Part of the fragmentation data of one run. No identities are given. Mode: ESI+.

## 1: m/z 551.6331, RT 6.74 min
(82.9466 6%),(156.9967 6%),(157.1205 8%),(238.8981 10%),(243.9439 8%),(265.1117 6%),(284.8130 5%),(296.8664 7%),(298.3473 12%),(323.9116 7%),(340.8674 9%),(349.9458 7%),(373.2361 5%),(391.8231 8%),(415.0086 6%),(427.7704 7%),(431.0373 7%),(458.3592 7%),(495.3399 5%),(515.2826 7%),(549.5747 5%),(551.6318 100%)

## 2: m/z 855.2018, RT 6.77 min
(150.0457 11%),(235.1655 10%),(350.7745 10%),(355.0767 13%),(356.0742 16%),(357.0736 11%),(358.0704 16%),(360.9297 10%),(371.0973 14%),(372.1047 41%),(373.1010 18%),(392.7934 10%),(399.7590 11%),(402.7153 10%),(429.0842 14%),(445.1293 15%),(445.1565 11%),(447.1131 12%),(623.8416 12%),(686.4629 10%),(852.2511 10%),(855.2014 100%)

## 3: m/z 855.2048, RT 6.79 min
(175.0452 5%),(223.0679 8%),(224.0757 6%),(268.0032 8%),(281.0521 6%),(299.0606 11%),(315.1461 4%),(355.0717 15%),(356.0703 12%),(357.0590 7%),(371.1033 7%),(372.1004 13%),(373.0991 19%),(374.1059 6%),(375.1119 4%),(430.0974 7%),(445.1175 7%),(446.1255 7%),(522.6537 4%),(685.4271 5%),(845.4029 5%),(855.2053 100%)

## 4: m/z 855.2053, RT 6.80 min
(132.9846 12%),(267.0035 10%),(283.8412 13%),(297.0853 13%),(299.0776 10%),(327.2584 10%),(342.0191 16%),(355.0741 29%),(357.0665 32%),(359.0327 12%),(371.0963 15%),(372.1117 13%),(373.0999 30%),(445.1221 14%),(447.1196 13%),(482.6560 10%),(639.0989 12%),(688.0261 11%),(777.0226 11%),(818.2095 10%),(853.2538 11%),(855.2056 100%)

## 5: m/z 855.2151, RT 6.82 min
(140.0704 11%),(197.9844 14%),(208.9034 13%),(273.1144 12%),(284.8177 14%),(301.0656 22%),(302.8767 10%),(352.7931 11%),(355.0675 13%),(356.0698 20%),(357.0481 11%),(357.0724 13%),(360.0300 22%),(371.1101 13%),(374.0922 16%),(429.0977 12%),(430.0955 11%),(444.1128 11%),(488.1648 10%),(518.7145 11%),(851.2569 12%),(855.2158 100%)

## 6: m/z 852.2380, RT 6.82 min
(172.9268 26%),(175.0394 23%),(223.0583 26%),(224.0671 31%),(284.0592 29%),(297.0839 48%),(299.0815 22%),(333.8099 23%),(334.0058 22%),(342.7679 26%),(355.0769 48%),(356.0713 42%),(357.0823 25%),(371.0994 100%),(373.1060 31%),(429.0910 31%),(445.1219 46%),(447.1209 29%),(501.0041 22%),(519.0123 23%),(598.8972 21%),(682.8815 20%)

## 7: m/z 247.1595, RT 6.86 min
(80.9479 11%),(83.0589 2%),(124.0882 100%),(125.0879 6%),(132.9963 2%),(135.0776 3%),(148.0892 11%),(165.1149 3%),(166.0899 2%),(206.1378 9%),(219.1253 2%),(230.1340 3%),(237.8998 2%)

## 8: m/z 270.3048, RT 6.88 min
(82.9453 100%),(156.1382 95%)

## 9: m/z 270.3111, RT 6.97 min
(80.9485 100%),(206.9830 54%),(268.2631 59%)

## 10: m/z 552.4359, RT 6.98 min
(80.9513 5%),(132.9876 5%),(137.1016 4%),(158.9670 7%),(159.1142 4%),(169.1018 4%),(203.1774 4%),(218.9240 7%),(259.8109 4%),(269.1505 4%),(283.1512 3%),(298.3445 5%),(326.8827 4%),(382.8660 5%),(389.1791 4%),(460.3712 5%),(534.8723 4%),(539.4191 4%),(549.2443 4%),(549.3766 4%),(550.6296 100%),(552.4342 6%)

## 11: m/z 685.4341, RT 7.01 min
(80.9508 11%),(140.0650 7%),(186.0321 7%),(190.9072 16%),(195.0747 7%),(226.9562 7%),(268.9680 8%),(276.0417 10%),(280.8008 8%),(334.1441 7%),(352.9012 13%),(358.7521 7%),(394.9371 7%),(404.2676 14%),(409.3305 7%),(467.2884 9%),(480.9267 9%),(520.2577 7%),(638.2143 7%),(683.0486 9%),(683.4397 14%),(685.4349 100%)

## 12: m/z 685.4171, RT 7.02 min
(80.9472 53%),(140.0720 36%),(158.9610 29%),(190.9046 100%),(278.8057 52%),(317.2103 29%),(326.8102 31%),(329.1981 30%),(342.7704 60%),(343.7724 45%),(352.7829 39%),(352.8014 47%),(369.3626 34%),(420.7960 49%),(429.7938 30%),(433.7968 31%),(487.1530 47%),(494.7491 33%),(519.2716 37%),(644.9891 34%),(672.3160 31%),(683.4286 84%)

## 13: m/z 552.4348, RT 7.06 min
(80.9500 7%),(137.1335 4%),(142.9279 4%),(145.1016 3%),(153.0760 4%),(171.1188 4%),(197.1334 3%),(211.1498 4%),(214.9750 3%),(216.9263 4%),(275.1828 4%),(286.8367 3%),(299.0006 3%),(302.2673 3%),(428.2173 3%),(460.3747 13%),(483.1934 3%),(494.9909 3%),(508.9792 3%),(550.5285 3%),(550.6284 100%),(552.4368 13%)

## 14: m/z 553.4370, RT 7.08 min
(80.9484 6%),(82.9420 6%),(85.0647 4%),(90.9755 7%),(132.9875 5%),(135.1156 4%),(137.8327 4%),(189.1647 4%),(191.8968 4%),(216.9243 4%),(218.9164 5%),(268.9629 4%),(269.2223 6%),(298.3448 15%),(311.8355 5%),(327.8911 5%),(333.8821 4%),(460.3380 4%),(460.3773 9%),(550.6300 100%),(551.3665 4%),(551.6314 64%)

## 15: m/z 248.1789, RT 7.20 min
(80.9460 3%),(120.9223 3%),(123.8411 4%),(124.0570 5%),(124.0873 100%),(125.0890 15%),(148.0881 3%),(189.1039 3%),(206.1358 6%),(207.1386 3%)

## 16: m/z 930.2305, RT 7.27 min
(80.9467 12%),(202.8542 11%),(225.8775 12%),(294.9160 12%),(355.0796 11%),(356.0859 13%),(357.0752 13%),(372.0878 21%),(422.3215 12%),(426.7314 18%),(428.9008 11%),(436.7672 13%),(468.8154 12%),(587.0908 12%),(596.9741 12%),(648.5610 12%),(800.3188 13%),(840.8871 11%),(893.2293 11%),(914.8539 16%),(927.2441 25%),(930.2217 100%)

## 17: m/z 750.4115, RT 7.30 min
(80.9502 8%),(83.0547 9%),(175.0320 10%),(189.0943 11%),(217.1005 8%),(256.8264 10%),(260.9350 8%),(268.9954 8%),(381.8708 10%),(390.8893 9%),(459.3755 13%),(472.9658 9%),(481.7739 10%),(516.7225 10%),(583.4733 10%),(632.8777 10%),(693.3475 13%),(709.3820 100%),(710.3765 42%),(710.4148 23%),(711.3778 53%),(712.3812 17%)

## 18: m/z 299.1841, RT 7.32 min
(119.9575 8%),(170.1943 13%),(253.1768 18%),(254.8644 14%),(283.1010 9%),(283.1675 5%),(299.1856 100%)

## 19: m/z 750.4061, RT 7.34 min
(184.8904 6%),(216.9224 5%),(331.1488 5%),(379.0301 5%),(380.9702 4%),(464.2535 4%),(487.1783 5%),(505.1946 10%),(513.2610 4%),(521.2234 5%),(633.4103 4%),(653.2164 5%),(654.3394 5%),(693.3607 8%),(695.3604 8%),(709.3815 100%),(710.3853 34%),(711.3823 60%),(712.3766 12%),(713.3873 7%),(732.1902 4%),(747.4172 5%)

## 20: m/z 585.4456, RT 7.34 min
(139.9689 15%),(153.0902 20%),(190.9033 15%),(193.9946 17%),(216.9241 12%),(226.9502 18%),(240.8480 13%),(268.8749 15%),(293.8683 17%),(294.9566 15%),(300.9026 15%),(391.8705 13%),(418.0984 13%),(420.7822 19%),(430.9290 13%),(517.9055 20%),(519.2788 16%),(537.5361 15%),(546.4417 15%),(582.3266 19%),(583.2745 12%),(585.4510 100%)

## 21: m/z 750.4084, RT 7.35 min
(216.9208 7%),(265.0482 4%),(282.8301 4%),(297.1026 4%),(311.1484 4%),(317.0849 4%),(320.9037 4%),(343.7777 4%),(487.1838 10%),(514.0014 5%),(655.3221 4%),(679.3223 5%),(693.3340 5%),(693.3809 6%),(694.3530 5%),(695.3426 9%),(709.3786 100%),(710.3815 34%),(711.3776 52%),(712.3162 4%),(712.3691 9%),(713.3727 4%)

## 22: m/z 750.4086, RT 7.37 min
(90.9753 3%),(158.9588 5%),(216.9217 5%),(243.0180 3%),(284.8135 3%),(296.2267 3%),(332.1493 3%),(353.2675 3%),(369.1903 4%),(374.8302 3%),(448.9427 4%),(631.4315 4%),(683.4476 3%),(693.3441 10%),(696.3569 3%),(709.3773 100%),(710.3884 51%),(711.2714 4%),(711.3795 60%),(712.3876 22%),(712.4894 4%),(713.3842 7%)

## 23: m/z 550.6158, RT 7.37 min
(80.9467 27%),(90.9771 51%),(106.9488 16%),(142.9358 18%),(158.9674 40%),(184.8857 26%),(190.9058 26%),(223.9545 21%),(224.8606 16%),(228.1863 18%),(246.9183 21%),(298.3447 100%),(299.3491 24%),(315.7592 23%),(320.9408 18%),(346.9133 20%),(364.8892 22%),(381.3029 40%),(436.4739 18%),(472.4153 17%),(511.2690 19%),(548.6328 21%)

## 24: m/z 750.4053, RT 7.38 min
(80.9486 4%),(156.9835 4%),(177.0118 5%),(203.0588 5%),(219.0950 7%),(282.8966 5%),(284.8035 5%),(315.0566 5%),(397.8293 5%),(471.1536 9%),(524.6633 4%),(631.4137 5%),(655.3279 6%),(693.3499 10%),(694.3468 6%),(709.3799 100%),(710.2868 5%),(710.3856 43%),(711.3724 29%),(712.3839 33%),(713.3879 5%),(748.5014 4%)

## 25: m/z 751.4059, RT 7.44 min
(158.9629 6%),(200.0297 6%),(206.8963 5%),(216.9249 14%),(217.2313 5%),(226.9478 9%),(235.0234 6%),(280.8929 6%),(284.0554 5%),(299.0196 6%),(323.9726 6%),(420.8842 11%),(631.4362 6%),(693.3480 23%),(694.3461 10%),(695.3517 7%),(707.6348 8%),(709.3083 6%),(709.3804 100%),(710.3859 52%),(711.3817 69%),(712.3787 17%)

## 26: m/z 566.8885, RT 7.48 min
(90.9777 26%),(158.8194 8%),(158.9632 33%),(226.1304 9%),(226.9504 100%),(281.2972 21%),(282.2787 48%),(291.9127 8%),(292.9077 8%),(294.9377 37%),(299.3117 20%),(309.3218 9%),(310.3131 25%),(327.3362 8%),(328.3389 9%),(362.9258 56%),(364.9290 9%),(428.8112 9%),(430.8496 9%),(430.9073 11%),(431.9277 8%),(564.6049 8%)

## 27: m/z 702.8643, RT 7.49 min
(83.0095 9%),(158.9652 77%),(174.1676 8%),(226.9528 87%),(256.2638 11%),(263.9084 11%),(357.2667 7%),(362.9217 14%),(364.9249 9%),(371.8900 8%),(417.8289 15%),(430.9195 100%),(431.9134 20%),(431.9626 7%),(432.9254 10%),(465.2873 8%),(498.8997 8%),(500.9120 8%),(553.8497 12%),(560.0027 13%),(566.8935 18%),(578.8884 10%)

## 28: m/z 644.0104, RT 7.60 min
(162.9485 6%),(210.0087 6%),(218.8674 12%),(231.8959 6%),(236.1292 6%),(240.0655 5%),(279.2476 6%),(282.8907 4%),(300.8201 3%),(329.8392 4%),(344.8337 6%),(353.8606 4%),(394.2247 8%),(489.6909 5%),(556.6457 5%),(577.6520 3%),(641.1339 4%),(644.0182 100%)

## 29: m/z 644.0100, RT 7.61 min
(158.9738 6%),(188.9194 13%),(217.8508 6%),(232.8503 5%),(296.9073 7%),(322.9820 6%),(338.8470 6%),(404.7956 5%),(434.7898 4%),(515.7889 5%),(522.1860 10%),(531.6844 5%),(539.7332 9%),(552.7045 5%),(563.6967 4%),(566.6964 6%),(582.7292 4%),(586.1600 5%),(620.9552 7%),(626.1064 3%),(644.0135 100%)

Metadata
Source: Homo sapiens
Acquired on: maXis
Preparation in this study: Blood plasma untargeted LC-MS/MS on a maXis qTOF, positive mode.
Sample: time: 030 min after dosing; treatment: probe drugs (omeprazole, dextromethorphan, caffeine, midazolam); clinical group: before antibiotics; material: blood plasma; method: LC-MS/MS positive mode maXis
Title: INN - Drug Metabolism Blood
